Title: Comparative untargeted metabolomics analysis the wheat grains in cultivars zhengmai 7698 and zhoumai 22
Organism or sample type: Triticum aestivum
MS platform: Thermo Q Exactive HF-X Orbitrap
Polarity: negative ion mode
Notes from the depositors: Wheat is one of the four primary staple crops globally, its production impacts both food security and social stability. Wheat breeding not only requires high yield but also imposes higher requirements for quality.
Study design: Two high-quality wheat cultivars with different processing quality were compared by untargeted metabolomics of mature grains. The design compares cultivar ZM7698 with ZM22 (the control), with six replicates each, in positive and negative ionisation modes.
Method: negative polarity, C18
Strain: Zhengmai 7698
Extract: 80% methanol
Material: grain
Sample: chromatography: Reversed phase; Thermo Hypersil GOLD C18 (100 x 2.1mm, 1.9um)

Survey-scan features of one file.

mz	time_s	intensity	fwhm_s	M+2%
133.0172	697	6.3e6	11	-
554.8695	697	3.1e6	19	-
904.7684	697	2.2e6	14	-
174.9731	697	2.0e6	2	-
612.8349	697	1.4e6	22	-
770.7958	697	1.1e6	18	-
174.9479	698	3.8e6	9	-
174.9416	698	1.4e6	7	-
260.9021	698	1.3e6	29	-
512.8689	698	1.2e6	19	-
836.7803	699	4.1e6	17	13
365.3425	699	3.0e6	8	-
572.8510	699	1.9e6	27	-
684.8275	699	1.7e6	16	-
702.8077	699	1.6e6	20	-
174.9695	699	1.4e6	4	-
704.7998	699	1.4e6	15	-
771.8006	699	1.1e6	11	-
828.5434	700	2.3e6	10	-
966.7386	700	1.6e6	15	-
846.5061	700	1.4e6	6	-
669.8200	700	1.4e6	15	-
642.8278	700	1.3e6	17	-
703.8137	700	1.2e6	15	-
486.8822	701	3.6e6	20	-
734.7992	701	1.9e6	12	-
636.8095	701	1.8e6	10	-
534.4896	701	1.5e6	8	-
826.5315	701	1.2e6	8	-
769.7958	701	1.4e6	16	-
601.8330	701	1.3e6	13	-
833.7715	701	1.3e6	12	-
304.9059	702	5.3e6	19	-
898.7509	702	3.1e6	14	-
304.9411	702	1.1e6	15	-
574.8391	702	2.1e6	16	-
635.8264	702	1.5e6	13	-
568.8207	702	1.3e6	10	-
305.0144	702	1.2e6	16	-
741.5277	703	6.3e6	32	-
